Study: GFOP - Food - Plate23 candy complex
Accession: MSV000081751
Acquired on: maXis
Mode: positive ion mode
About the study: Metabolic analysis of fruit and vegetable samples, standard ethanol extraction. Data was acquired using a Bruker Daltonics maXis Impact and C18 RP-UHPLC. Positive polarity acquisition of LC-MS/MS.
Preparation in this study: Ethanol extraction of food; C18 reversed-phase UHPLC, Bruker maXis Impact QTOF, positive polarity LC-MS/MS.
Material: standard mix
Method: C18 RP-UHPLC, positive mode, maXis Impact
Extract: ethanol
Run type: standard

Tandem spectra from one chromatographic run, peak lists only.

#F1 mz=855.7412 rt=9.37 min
>70% at m/z 855.740.
30-70% at m/z 184.074 / 283.018 / 577.517 / 673.614.
10-30% at m/z 599.508 / 674.618.
<10% at m/z 146.981 / 552.495 / 575.492 / 578.513 / 601.521 / 603.531 / 794.561 / 795.572.

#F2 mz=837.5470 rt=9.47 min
>70% at m/z 577.517.
30-70% at m/z 184.075 / 578.519.
<10% at m/z 185.073 / 233.065 / 239.235 / 265.254 / 575.516 / 579.518 / 603.533 / 651.534 / 652.538 / 835.601.

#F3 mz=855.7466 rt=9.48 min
>70% at m/z 855.740.
30-70% at m/z 283.021 / 577.518 / 673.612.
10-30% at m/z 184.073 / 578.525 / 599.500 / 674.615.
<10% at m/z 95.084 / 549.483 / 552.505 / 575.514 / 603.544.

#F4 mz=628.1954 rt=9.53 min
>70% at m/z 355.069.
30-70% at m/z 223.063 / 285.009 / 299.062 / 356.072 / 359.028.
10-30% at m/z 224.063 / 225.043 / 281.051 / 300.063 / 357.069 / 371.103 / 373.087 / 429.091.
<10% at m/z 73.046 / 167.053 / 226.042 / 266.999 / 286.010 / 287.007 / 297.082 / 301.059 / 303.021 / 358.066 / 360.031 / 361.024 / 372.102 / 430.089.

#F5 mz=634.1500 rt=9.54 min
>70% at m/z 634.153.
10-30% at m/z 225.061 / 358.065.
<10% at m/z 227.039 / 299.064 / 300.061 / 302.056 / 355.067 / 356.068 / 357.071.

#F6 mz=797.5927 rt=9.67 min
>70% at m/z 184.073.
30-70% at m/z 196.073.
10-30% at m/z 146.983 / 504.341 / 625.515 / 626.519 / 723.490 / 749.508 / 782.564 / 786.598.
<10% at m/z 86.097 / 98.096 / 162.954 / 185.075 / 221.068 / 265.255 / 478.327 / 505.352 / 577.517 / 599.506 / 603.535 / 604.544 / 724.489 / 750.510 / 783.564 / 788.612.

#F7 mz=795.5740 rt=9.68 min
>70% at m/z 184.073.
30-70% at m/z 196.074.
10-30% at m/z 146.983 / 603.537 / 625.519 / 749.508 / 782.568 / 786.600 / 787.602.
<10% at m/z 86.098 / 124.999 / 185.074 / 197.077 / 221.068 / 265.247 / 504.343 / 577.523 / 599.504 / 626.521 / 723.484 / 750.514 / 783.573 / 795.567.

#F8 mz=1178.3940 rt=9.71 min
>70% at m/z 184.073.
30-70% at m/z 782.566 / 786.604 / 808.583.
10-30% at m/z 146.981 / 749.508 / 760.585 / 783.570 / 787.607 / 809.586.
<10% at m/z 185.076 / 599.506 / 625.523 / 723.491 / 750.513 / 761.587 / 784.571 / 788.610 / 810.584.

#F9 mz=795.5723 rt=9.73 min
>70% at m/z 184.074 / 196.072.
10-30% at m/z 146.982 / 603.533 / 625.515 / 749.509 / 782.569 / 786.594.
<10% at m/z 86.097 / 185.075 / 197.076 / 504.349 / 577.519 / 578.532 / 599.509 / 626.522 / 723.495 / 750.513 / 787.607 / 795.569.

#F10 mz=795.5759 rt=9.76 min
>70% at m/z 184.073 / 196.074.
10-30% at m/z 146.982 / 625.522 / 749.511 / 782.569.
<10% at m/z 185.075 / 504.346 / 577.514 / 603.530 / 626.526 / 723.502 / 750.513 / 783.567 / 786.602 / 787.605.

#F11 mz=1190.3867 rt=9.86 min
>70% at m/z 184.074 / 808.584.
30-70% at m/z 786.601 / 809.589.
10-30% at m/z 146.982 / 749.509 / 782.567 / 783.569 / 787.605 / 810.584.
<10% at m/z 185.081 / 603.543 / 625.518 / 723.488 / 750.521 / 788.607.

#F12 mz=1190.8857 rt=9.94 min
>70% at m/z 184.073 / 808.582.
30-70% at m/z 786.599 / 809.585.
10-30% at m/z 146.982 / 625.516 / 749.509 / 750.517 / 782.565 / 787.606 / 810.587.
<10% at m/z 185.077 / 626.528 / 783.568 / 788.604.
